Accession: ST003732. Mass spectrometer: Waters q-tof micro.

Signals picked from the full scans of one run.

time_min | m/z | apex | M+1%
5.34 | 788.618 | 3.4e6 | 52
5.34 | 770.570 | 1.3e5 | 46
5.34 | 788.903 | 8.5e4 | -
5.34 | 789.067 | 3.9e4 | -
5.34 | 789.140 | 1.4e4 | -
5.34 | 811.666 | 9.1e4 | 53
5.35 | 810.599 | 1.2e5 | -
5.35 | 759.638 | 4.7e4 | -
5.35 | 826.574 | 1.8e4 | 49
5.37 | 760.623 | 7.0e4 | 40
5.37 | 778.574 | 2.3e4 | 38
5.37 | 798.636 | 1.5e5 | 51
5.37 | 824.650 | 4.8e4 | 54
5.37 | 785.651 | 4.7e4 | 61
5.37 | 878.589 | 1.2e4 | 48
5.38 | 836.613 | 3.3e4 | 54
5.38 | 820.619 | 1.4e4 | 53
5.38 | 734.605 | 8.7e4 | 46
5.39 | 840.648 | 7.5e4 | 54
5.40 | 822.618 | 4.4e4 | 55
5.42 | 780.590 | 3.2e4 | 49
5.43 | 796.592 | 2.5e4 | 47
5.43 | 754.574 | 1.0e5 | 48
5.43 | 772.586 | 6.6e4 | 47
5.43 | 848.650 | 3.1e4 | 56
5.45 | 742.536 | 7.4e4 | 45
5.45 | 720.554 | 1.8e6 | 40
5.45 | 579.535 | 1.5e5 | 40
5.45 | 720.825 | 2.0e4 | -
5.47 | 824.650 | 5.4e4 | 54
5.47 | 776.615 | 3.2e4 | 47
5.48 | 746.570 | 9.9e5 | 42
5.48 | 605.551 | 5.8e4 | 46
5.48 | 866.664 | 3.2e4 | 54
5.49 | 768.552 | 5.0e4 | 46
5.49 | 475.415 | 2.4e4 | 36
5.49 | 804.589 | 1.5e4 | 69
5.50 | 787.667 | 2.5e4 | -
5.51 | 798.628 | 4.6e4 | -
5.51 | 785.653 | 2.6e4 | -
5.52 | 804.635 | 1.9e4 | -
5.52 | 756.592 | 1.6e4 | 43
5.53 | 780.590 | 1.4e5 | 52
5.53 | 813.681 | 2.5e4 | 57
5.53 | 822.643 | 2.4e4 | 53
5.54 | 802.632 | 1.2e5 | 46
5.54 | 828.647 | 5.0e4 | 48
5.55 | 799.668 | 1.2e5 | 55
5.55 | 761.651 | 1.6e4 | 49
5.55 | 821.650 | 2.7e4 | -
5.55 | 840.647 | 7.9e4 | 53
5.55 | 862.629 | 1.4e4 | 52
5.56 | 798.616 | 1.9e4 | -
5.56 | 772.611 | 6.2e4 | 53
5.56 | 776.621 | 4.8e4 | 46
5.59 | 850.668 | 2.9e4 | 55
5.60 | 773.647 | 1.9e4 | -
5.61 | 824.649 | 5.6e4 | 62
5.61 | 796.619 | 3.8e4 | 46
5.61 | 774.637 | 2.7e5 | 47
5.61 | 782.603 | 1.8e4 | 49
5.63 | 838.590 | 1.4e4 | 48
5.63 | 748.621 | 1.1e6 | 43
5.63 | 770.603 | 1.2e5 | 47
5.63 | 786.582 | 2.9e4 | 53
5.67 | 806.607 | 1.3e4 | -
5.68 | 780.590 | 3.3e4 | 54
5.68 | 798.601 | 5.1e4 | 53
5.69 | 667.526 | 2.4e4 | 50
5.69 | 662.571 | 1.6e4 | 51
5.69 | 683.501 | 1.2e4 | 49
5.70 | 801.659 | 3.1e4 | 34
5.71 | 760.585 | 1.9e4 | 54
5.72 | 730.574 | 5.4e4 | 48
5.72 | 704.558 | 2.7e4 | 48
5.72 | 659.500 | 2.4e4 | 44
5.72 | 643.527 | 5.8e4 | 44
5.73 | 618.514 | 6.4e4 | -
5.73 | 586.540 | 3.8e4 | 39
5.73 | 313.274 | 1.6e5 | 22
5.73 | 339.290 | 1.1e5 | 25
5.73 | 638.571 | 6.8e4 | 44
5.73 | 591.495 | 6.1e4 | 38
5.73 | 551.503 | 4.9e4 | 40
5.73 | 595.530 | 2.7e4 | 39
5.73 | 892.679 | 2.5e4 | 55
5.73 | 607.470 | 2.0e4 | 35
5.74 | 617.511 | 1.5e5 | -
5.74 | 612.556 | 1.5e5 | 40
5.74 | 577.519 | 8.4e4 | 45
5.74 | 603.535 | 2.5e4 | 46
5.74 | 1186.019 | 1.4e4 | 75
5.74 | 633.485 | 5.2e4 | 41
5.74 | 619.518 | 1.5e4 | 17
5.76 | 816.650 | 2.9e5 | 49
5.77 | 842.663 | 1.5e5 | 54
5.77 | 838.631 | 4.0e4 | 55
5.77 | 826.669 | 3.4e4 | 57
5.77 | 864.645 | 2.3e4 | 58
5.77 | 732.589 | 1.5e4 | 47
